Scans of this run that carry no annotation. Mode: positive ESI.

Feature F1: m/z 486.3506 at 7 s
Mz <- c(486.355, 88.114, 426.071, 260.002, 217.966, 304.004, 425.950, 303.935, 276.130, 403.239, 399.247, 215.971, 381.931, 366.011)
ab <- c(1.000, 0.690, 0.158, 0.154, 0.113, 0.083, 0.079, 0.067, 0.063, 0.057, 0.057, 0.056, 0.056, 0.055)

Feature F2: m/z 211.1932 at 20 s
Mz <- c(98.981, 88.108, 155.042, 80.972, 169.095, 193.048, 105.027, 127.044)
ab <- c(1.000, 0.677, 0.149, 0.118, 0.113, 0.086, 0.079, 0.046)

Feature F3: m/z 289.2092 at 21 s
Mz <- c(207.036, 207.144, 207.063, 186.998, 188.000, 217.103, 105.029, 229.088, 104.990, 269.005, 88.111, 206.049, 248.003, 207.102)
ab <- c(1.000, 0.959, 0.932, 0.807, 0.639, 0.617, 0.556, 0.504, 0.439, 0.437, 0.402, 0.383, 0.375, 0.329)

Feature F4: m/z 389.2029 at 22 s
Mz <- c(344.987, 262.982, 268.998, 186.996, 104.992, 307.116, 328.969, 329.093, 306.170, 225.049, 246.960, 225.082, 307.163, 225.109)
ab <- c(1.000, 0.747, 0.697, 0.433, 0.336, 0.305, 0.218, 0.213, 0.143, 0.142, 0.121, 0.115, 0.107, 0.101)

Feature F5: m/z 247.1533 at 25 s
Mz <- c(113.060, 247.156, 186.995, 55.020, 59.053, 164.921, 157.083, 139.072, 104.992, 229.082, 117.089, 131.069, 73.032, 230.115)
ab <- c(1.000, 0.532, 0.248, 0.242, 0.199, 0.185, 0.183, 0.158, 0.112, 0.099, 0.094, 0.091, 0.087, 0.056)

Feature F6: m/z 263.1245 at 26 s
Mz <- c(104.994, 263.123, 193.980, 180.977, 143.055, 101.010, 164.923, 181.008, 143.021, 142.940, 228.165, 210.158, 203.116, 96.056)
ab <- c(1.000, 0.451, 0.205, 0.198, 0.176, 0.139, 0.095, 0.088, 0.078, 0.078, 0.074, 0.071, 0.070, 0.064)

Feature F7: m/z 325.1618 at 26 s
Mz <- c(325.163, 88.113, 208.172, 308.133, 181.048, 204.938, 223.114, 264.871, 290.216, 220.963, 243.113, 264.984, 265.108, 220.973)
ab <- c(1.000, 0.221, 0.197, 0.153, 0.150, 0.124, 0.111, 0.101, 0.085, 0.074, 0.065, 0.061, 0.061, 0.040)

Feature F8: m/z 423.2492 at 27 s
Mz <- c(423.245, 195.077, 214.992, 341.163, 316.959)
ab <- c(1.000, 0.547, 0.209, 0.066, 0.063)

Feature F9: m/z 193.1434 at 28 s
Mz <- c(59.052, 59.060)
ab <- c(1.000, 0.125)

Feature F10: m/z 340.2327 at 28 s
Mz <- c(340.236, 323.131, 323.212, 99.044, 117.090, 305.114, 147.043, 203.069, 233.144, 189.114, 286.986, 263.100, 221.093, 305.129)
ab <- c(1.000, 0.620, 0.512, 0.409, 0.262, 0.220, 0.155, 0.140, 0.102, 0.091, 0.075, 0.072, 0.066, 0.058)

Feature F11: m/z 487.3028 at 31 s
Mz <- c(101.110, 100.113, 388.184, 83.088, 387.182, 101.073, 59.064)
ab <- c(1.000, 0.711, 0.199, 0.076, 0.068, 0.054, 0.052)

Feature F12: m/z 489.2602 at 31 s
Mz <- c(489.265, 102.128, 103.088, 103.132, 101.112, 86.063, 431.144, 60.083)
ab <- c(1.000, 0.728, 0.481, 0.272, 0.085, 0.036, 0.036, 0.031)

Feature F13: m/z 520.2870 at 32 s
Mz <- c(479.138, 503.133, 438.189, 116.107, 443.100, 87.082, 387.176, 503.113, 58.068, 106.089, 134.077, 387.188, 503.297, 442.226)
ab <- c(1.000, 0.519, 0.472, 0.319, 0.253, 0.246, 0.242, 0.223, 0.216, 0.208, 0.207, 0.196, 0.184, 0.154)

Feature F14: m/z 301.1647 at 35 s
Mz <- c(180.979, 113.060, 241.036, 189.007, 55.022)
ab <- c(1.000, 0.314, 0.181, 0.075, 0.070)

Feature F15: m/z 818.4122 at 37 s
Mz <- c(415.213, 432.240, 387.181, 818.414, 404.205, 119.086, 281.139)
ab <- c(1.000, 0.458, 0.269, 0.252, 0.136, 0.097, 0.041)

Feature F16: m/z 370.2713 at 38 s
Mz <- c(88.113, 370.275, 329.012, 128.064, 227.135)
ab <- c(1.000, 0.620, 0.236, 0.071, 0.070)

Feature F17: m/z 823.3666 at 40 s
Mz <- c(437.194, 823.364, 409.163)
ab <- c(1.000, 0.275, 0.239)

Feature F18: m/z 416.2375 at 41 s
Mz <- c(119.086, 120.089, 135.080, 136.084)
ab <- c(1.000, 0.595, 0.103, 0.065)

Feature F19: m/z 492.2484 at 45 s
Mz <- c(492.251, 88.114, 475.287, 363.172, 419.233, 307.111, 251.044, 475.312, 88.083, 371.929, 102.128)
ab <- c(1.000, 0.653, 0.274, 0.262, 0.229, 0.161, 0.136, 0.109, 0.066, 0.044, 0.040)

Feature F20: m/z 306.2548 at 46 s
Mz <- c(306.255, 88.113, 289.179, 183.995, 289.230, 246.088, 113.062, 220.961, 219.171, 202.002, 264.168, 141.937, 223.182, 207.129)
ab <- c(1.000, 0.277, 0.105, 0.099, 0.053, 0.044, 0.043, 0.042, 0.042, 0.040, 0.036, 0.035, 0.034, 0.030)

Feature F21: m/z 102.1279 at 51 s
Mz <- c(102.130, 60.047, 60.084, 58.068, 74.097)
ab <- c(1.000, 0.446, 0.239, 0.026, 0.023)

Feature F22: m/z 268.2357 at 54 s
Mz <- c(143.153, 152.106, 209.166, 84.083, 125.106, 108.078, 251.193, 250.118, 167.152, 127.084, 177.052, 251.180, 101.110, 185.167)
ab <- c(1.000, 0.644, 0.447, 0.378, 0.307, 0.285, 0.218, 0.217, 0.177, 0.155, 0.137, 0.109, 0.104, 0.093)

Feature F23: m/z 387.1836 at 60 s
Mz <- c(327.080, 105.069, 59.064, 370.291, 328.080)
ab <- c(1.000, 0.160, 0.158, 0.144, 0.136)

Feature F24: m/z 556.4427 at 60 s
Mz <- c(556.437, 371.226, 289.152, 290.156, 133.085, 177.112, 221.136, 290.269, 233.090, 89.062, 161.133)
ab <- c(1.000, 0.322, 0.132, 0.117, 0.073, 0.040, 0.035, 0.032, 0.031, 0.023, 0.018)

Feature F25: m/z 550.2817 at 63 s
Mz <- c(267.174, 533.341, 211.112, 155.047, 399.183, 98.986, 265.107, 119.051, 505.212, 533.316, 284.202, 105.069, 119.085)
ab <- c(1.000, 0.340, 0.188, 0.145, 0.144, 0.133, 0.114, 0.097, 0.090, 0.088, 0.081, 0.070, 0.045)

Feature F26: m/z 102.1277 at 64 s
Mz <- c(102.130, 60.048, 60.085, 58.069)
ab <- c(1.000, 0.662, 0.237, 0.030)

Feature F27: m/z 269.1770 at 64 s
Mz <- c(100.989, 98.985, 213.111, 269.175, 155.049, 156.050, 157.052, 80.975)
ab <- c(1.000, 0.795, 0.349, 0.186, 0.185, 0.158, 0.148, 0.108)

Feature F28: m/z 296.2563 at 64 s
Mz <- c(149.024, 279.159, 296.257, 205.086, 57.073)
ab <- c(1.000, 0.238, 0.142, 0.120, 0.043)

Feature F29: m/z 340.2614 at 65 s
Mz <- c(74.098, 340.262, 280.132, 98.983, 102.128)
ab <- c(1.000, 0.815, 0.055, 0.053, 0.045)

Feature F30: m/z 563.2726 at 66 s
Mz <- c(563.274, 267.172, 268.174, 336.885, 59.063, 503.168, 212.111, 211.117)
ab <- c(1.000, 0.302, 0.095, 0.080, 0.053, 0.049, 0.016, 0.016)

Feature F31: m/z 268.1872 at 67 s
Mz <- c(98.985, 212.113, 155.047, 156.051, 211.109, 80.975)
ab <- c(1.000, 0.133, 0.124, 0.070, 0.061, 0.055)

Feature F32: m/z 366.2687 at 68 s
Mz <- c(88.113, 366.271, 279.093, 100.113, 267.174, 98.985)
ab <- c(1.000, 0.433, 0.210, 0.181, 0.065, 0.054)

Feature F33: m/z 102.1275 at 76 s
Mz <- c(102.130, 60.048, 60.085, 58.069)
ab <- c(1.000, 0.428, 0.230, 0.022)

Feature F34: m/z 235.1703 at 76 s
Mz <- c(235.172, 157.019, 175.098, 179.111, 98.979, 113.954, 179.103, 57.074)
ab <- c(1.000, 0.106, 0.089, 0.068, 0.067, 0.054, 0.045, 0.025)

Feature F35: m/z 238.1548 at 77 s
Mz <- c(88.114, 159.033, 136.052, 196.920, 152.925, 221.151, 76.932)
ab <- c(1.000, 0.896, 0.621, 0.498, 0.439, 0.264, 0.156)

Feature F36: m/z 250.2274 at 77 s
Mz <- c(250.227, 167.154, 166.131, 208.186, 124.086, 208.172, 191.157, 208.099, 191.077, 101.059)
ab <- c(1.000, 0.610, 0.412, 0.384, 0.378, 0.292, 0.112, 0.039, 0.037, 0.027)

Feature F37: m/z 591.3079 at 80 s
Mz <- c(591.307, 574.393, 574.410, 59.064, 573.403, 292.233, 248.210, 71.089, 531.200)
ab <- c(1.000, 0.182, 0.121, 0.071, 0.042, 0.040, 0.021, 0.015, 0.010)

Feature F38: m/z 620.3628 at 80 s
Mz <- c(620.358, 88.114, 540.438)
ab <- c(1.000, 0.271, 0.094)

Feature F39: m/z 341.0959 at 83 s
Mz <- c(341.094, 247.046, 229.050, 98.978, 228.089, 215.013, 221.051, 218.979, 207.099, 229.030, 152.062, 214.953)
ab <- c(1.000, 0.069, 0.067, 0.044, 0.040, 0.039, 0.026, 0.026, 0.025, 0.022, 0.022, 0.013)

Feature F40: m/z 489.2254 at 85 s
Mz <- c(105.070, 445.027, 304.894, 366.871)
ab <- c(1.000, 0.437, 0.362, 0.099)

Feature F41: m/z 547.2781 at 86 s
Mz <- c(547.278, 59.064, 530.376, 403.229, 247.205, 530.411, 133.086, 58.889, 486.347, 122.073)
ab <- c(1.000, 0.121, 0.108, 0.022, 0.022, 0.011, 0.006, 0.006, 0.006, 0.005)

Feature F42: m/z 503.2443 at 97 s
Mz <- c(503.244, 105.070, 119.087, 420.974, 383.148, 338.962, 443.076, 383.185, 249.111, 420.220, 119.046, 380.885, 91.058, 486.348)
ab <- c(1.000, 0.269, 0.241, 0.136, 0.108, 0.102, 0.074, 0.069, 0.066, 0.063, 0.053, 0.052, 0.051, 0.049)

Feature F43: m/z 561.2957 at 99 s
Mz <- c(561.297, 59.063, 396.931, 501.123, 503.226, 500.991, 440.961)
ab <- c(1.000, 0.143, 0.016, 0.014, 0.008, 0.006, 0.006)

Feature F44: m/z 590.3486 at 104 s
Mz <- c(590.345, 88.113, 532.334, 473.267, 530.181, 530.211, 503.241, 510.432, 477.052, 493.390, 532.305, 573.396, 555.368, 146.982)
ab <- c(1.000, 0.323, 0.206, 0.091, 0.077, 0.041, 0.031, 0.030, 0.028, 0.027, 0.023, 0.019, 0.019, 0.019)

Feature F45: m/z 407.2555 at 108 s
Mz <- c(407.259, 286.918, 155.009, 346.941, 338.959, 372.105, 324.185, 265.117, 95.086, 253.246, 236.137, 125.106, 222.126, 198.968)
ab <- c(1.000, 0.648, 0.438, 0.259, 0.224, 0.134, 0.125, 0.085, 0.085, 0.083, 0.080, 0.078, 0.078, 0.074)

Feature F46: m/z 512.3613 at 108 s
Mz <- c(512.360, 184.074, 185.077, 186.078, 494.352, 327.200, 124.999, 104.109)
ab <- c(1.000, 0.255, 0.124, 0.090, 0.038, 0.022, 0.014, 0.012)

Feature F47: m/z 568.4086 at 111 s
Mz <- c(510.356, 184.073, 568.409, 492.344)
ab <- c(1.000, 0.149, 0.120, 0.078)

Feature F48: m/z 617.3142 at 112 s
Mz <- c(532.338, 617.315, 473.266, 518.265, 555.323)
ab <- c(1.000, 0.929, 0.438, 0.050, 0.049)

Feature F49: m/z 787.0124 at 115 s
Mz <- c(532.338, 473.264, 787.014, 533.339)
ab <- c(1.000, 0.260, 0.137, 0.054)

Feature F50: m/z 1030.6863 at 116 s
Mz <- c(1030.687, 1019.704, 510.357, 532.335, 1020.706, 776.018, 511.352)
ab <- c(1.000, 0.208, 0.065, 0.038, 0.024, 0.010, 0.009)

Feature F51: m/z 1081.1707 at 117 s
Mz <- c(1081.169, 532.337, 1050.178, 473.267, 1041.688, 1050.681, 104.109, 524.355, 1049.684, 533.336)
ab <- c(1.000, 0.416, 0.145, 0.096, 0.056, 0.042, 0.032, 0.020, 0.017, 0.017)

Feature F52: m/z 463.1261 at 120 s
Mz <- c(281.051, 207.032, 223.064, 297.082, 371.100, 355.071, 445.119, 267.000, 265.020, 190.996)
ab <- c(1.000, 0.466, 0.460, 0.336, 0.323, 0.213, 0.148, 0.121, 0.121, 0.065)

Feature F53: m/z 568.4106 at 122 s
Mz <- c(510.356, 184.073, 568.407, 492.346)
ab <- c(1.000, 0.152, 0.131, 0.064)

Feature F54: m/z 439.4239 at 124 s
Mz <- c(439.429, 88.113, 404.327, 327.288, 239.150, 376.307, 253.124, 422.276, 422.360, 338.209, 376.325, 169.028, 59.063, 352.239)
ab <- c(1.000, 0.843, 0.199, 0.190, 0.140, 0.117, 0.089, 0.088, 0.088, 0.079, 0.058, 0.056, 0.050, 0.048)

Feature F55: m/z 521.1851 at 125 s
Mz <- c(59.062, 416.998, 460.899, 398.918, 59.072, 400.878, 400.941, 354.856, 336.895, 327.003, 356.974, 416.888, 382.814, 372.896)
ab <- c(1.000, 0.489, 0.385, 0.239, 0.230, 0.180, 0.180, 0.169, 0.165, 0.162, 0.113, 0.061, 0.059, 0.058)

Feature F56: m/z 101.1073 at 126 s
Mz <- c(101.110, 59.064, 84.090, 56.059, 60.047)
ab <- c(1.000, 0.433, 0.108, 0.099, 0.023)

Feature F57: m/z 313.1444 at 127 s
Mz <- c(149.023, 313.141, 91.055, 205.084, 239.078)
ab <- c(1.000, 0.730, 0.492, 0.252, 0.053)

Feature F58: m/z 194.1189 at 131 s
Mz <- c(194.119, 107.048, 135.043, 77.041, 58.067)
ab <- c(1.000, 0.216, 0.212, 0.024, 0.014)

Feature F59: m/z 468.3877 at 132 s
Mz <- c(468.390, 283.175, 451.358, 133.086, 89.065, 433.271, 433.315)
ab <- c(1.000, 0.631, 0.247, 0.127, 0.091, 0.061, 0.061)

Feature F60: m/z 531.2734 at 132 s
Mz <- c(531.272, 119.086, 133.059, 366.851)
ab <- c(1.000, 0.429, 0.085, 0.023)

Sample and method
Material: lipid standards
Method: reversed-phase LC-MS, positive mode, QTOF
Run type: standard
Title: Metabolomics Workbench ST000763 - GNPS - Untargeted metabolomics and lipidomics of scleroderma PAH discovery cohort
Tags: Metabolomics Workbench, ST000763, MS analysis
